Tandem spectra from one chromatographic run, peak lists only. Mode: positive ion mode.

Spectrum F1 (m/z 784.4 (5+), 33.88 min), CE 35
765.1=53|919.4=29|938.0=26|944.2=158|949.0=25|951.9=37|953.1=30|956.2=999

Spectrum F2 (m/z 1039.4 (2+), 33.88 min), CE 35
405.5=223|423.4=999|567.2=452|581.3=785|585.0=237|599.4=190|725.2=955|731.0=191|743.0=437|907.1=159

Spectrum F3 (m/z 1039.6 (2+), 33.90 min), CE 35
405.3=159|423.5=999|566.9=710|581.4=715|599.4=174|725.2=656|731.0=209|742.4=196|743.2=294|889.1=140

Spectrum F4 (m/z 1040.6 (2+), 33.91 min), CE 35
405.5=227|423.4=825|567.2=627|581.5=691|585.1=297|725.2=999|731.2=348|742.9=697|761.0=217|893.0=216

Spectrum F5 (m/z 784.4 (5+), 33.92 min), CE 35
765.1=65|919.5=50|938.2=36|943.6=69|944.4=188|948.7=23|951.3=24|952.4=85|956.2=999|957.5=26

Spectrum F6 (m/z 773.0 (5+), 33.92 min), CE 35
753.5=61|754.2=24|905.5=40|923.8=49|930.0=199|934.5=21|937.8=57|938.6=40|941.9=999

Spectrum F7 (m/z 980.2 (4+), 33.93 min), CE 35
929.8=349|934.3=845|951.2=278|956.0=396|1154.9=360|1215.8=998|1216.7=708|1258.8=349|1274.0=999|1274.9=394

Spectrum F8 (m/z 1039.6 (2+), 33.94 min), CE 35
405.5=202|423.5=939|441.2=198|567.0=552|581.4=869|584.9=237|725.1=999|731.0=255|742.6=548|893.1=180

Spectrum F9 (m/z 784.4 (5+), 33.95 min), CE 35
764.6=65|765.3=140|919.3=67|944.0=353|944.7=120|948.5=60|952.0=90|952.8=73|955.8=999|956.5=936

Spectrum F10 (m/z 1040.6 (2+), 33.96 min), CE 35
423.4=783|441.4=168|567.0=549|581.3=664|585.1=261|725.2=999|731.0=286|742.5=196|743.1=619|760.8=179

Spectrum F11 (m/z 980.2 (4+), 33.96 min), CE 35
934.2=999|951.3=267|955.4=328|956.2=298|1153.9=336|1206.8=525|1215.9=598|1216.7=826|1274.0=555|1274.8=337

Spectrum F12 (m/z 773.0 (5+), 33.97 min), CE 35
753.6=80|905.0=64|916.9=28|923.7=23|929.6=116|930.2=137|934.7=39|938.1=57|941.2=134|942.0=999

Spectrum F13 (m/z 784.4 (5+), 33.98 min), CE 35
764.9=64|919.8=26|938.0=25|938.9=20|944.0=139|944.9=36|951.9=50|952.7=42|955.3=32|956.1=999

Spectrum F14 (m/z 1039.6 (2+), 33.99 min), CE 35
405.6=157|423.4=999|566.5=252|567.2=435|581.3=663|599.4=192|725.3=552|731.3=279|742.6=292|743.3=244

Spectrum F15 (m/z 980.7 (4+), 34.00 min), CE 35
930.2=465|934.1=517|934.8=315|956.2=720|1206.2=261|1207.1=331|1215.9=999|1216.9=664|1274.1=973|1274.9=462

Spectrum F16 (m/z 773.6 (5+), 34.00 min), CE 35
753.6=62|905.0=44|923.9=40|929.6=120|930.3=107|935.1=26|937.8=28|938.6=34|941.0=39|941.9=999

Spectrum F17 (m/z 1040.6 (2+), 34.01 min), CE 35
405.5=285|423.4=919|567.1=551|581.4=972|585.0=319|725.1=999|730.9=240|742.8=756|760.8=265|893.2=298

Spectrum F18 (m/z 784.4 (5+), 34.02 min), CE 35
765.1=62|919.2=35|931.4=34|938.2=45|943.9=146|944.6=123|951.5=50|952.6=75|955.5=241|956.3=999

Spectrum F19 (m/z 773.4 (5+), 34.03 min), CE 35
753.7=150|895.3=38|905.1=131|923.3=36|929.3=117|930.1=337|934.7=39|938.1=107|941.5=999|942.3=939

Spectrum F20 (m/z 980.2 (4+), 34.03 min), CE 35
934.0=716|934.7=375|951.3=368|956.0=362|1154.9=266|1206.9=360|1216.0=999|1216.8=529|1268.2=287|1274.5=775

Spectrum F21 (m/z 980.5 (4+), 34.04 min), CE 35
934.0=661|949.4=315|956.3=375|1154.1=339|1206.6=374|1207.3=273|1216.0=999|1216.8=391|1273.9=284|1274.7=367

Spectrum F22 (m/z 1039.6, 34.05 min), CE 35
423.4=999|441.4=153|567.0=341|581.5=554|584.8=290|599.4=147|725.3=534|731.1=180|743.1=250|967.3=279

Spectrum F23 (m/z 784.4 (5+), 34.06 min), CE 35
764.9=39|765.7=22|919.3=23|938.6=30|943.8=108|944.4=91|951.7=32|952.6=54|955.3=32|956.2=999

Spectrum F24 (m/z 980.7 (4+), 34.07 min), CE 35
934.1=565|951.4=310|955.7=273|956.3=257|1206.8=377|1216.1=999|1217.0=627|1268.4=246|1273.8=247|1274.7=304

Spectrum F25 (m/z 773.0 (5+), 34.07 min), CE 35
753.7=82|904.9=45|924.0=33|929.7=121|930.5=86|935.1=33|937.5=44|938.5=52|941.1=33|942.0=999

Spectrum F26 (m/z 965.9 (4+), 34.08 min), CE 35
913.4=313|919.9=727|941.4=602|950.8=352|1201.5=306|1206.3=320|1207.0=350|1215.7=576|1216.5=999|1254.9=853

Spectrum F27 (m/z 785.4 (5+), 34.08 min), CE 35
764.9=71|919.4=37|938.0=30|943.9=155|944.7=54|951.2=27|951.9=32|952.6=66|955.4=104|956.3=999

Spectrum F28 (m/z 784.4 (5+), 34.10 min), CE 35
765.2=99|919.0=46|938.3=40|943.7=174|944.5=150|949.1=51|951.7=48|952.5=78|955.6=296|956.3=999

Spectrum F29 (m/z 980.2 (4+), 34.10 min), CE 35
934.2=999|951.6=226|955.9=369|956.7=221|1206.8=362|1216.0=820|1216.9=361|1269.0=197|1274.1=473|1275.1=323

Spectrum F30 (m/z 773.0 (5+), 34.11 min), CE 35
753.9=135|904.8=54|924.0=74|929.6=271|930.4=136|934.7=53|937.8=86|938.6=81|941.6=999|942.3=725

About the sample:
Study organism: Glycine max
MS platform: LTQ-FT (Thermo Fisher Scientific)
Sample: tissue: green seed; cultivar: Kamogawashichiri; organism: Glycine max
Dataset: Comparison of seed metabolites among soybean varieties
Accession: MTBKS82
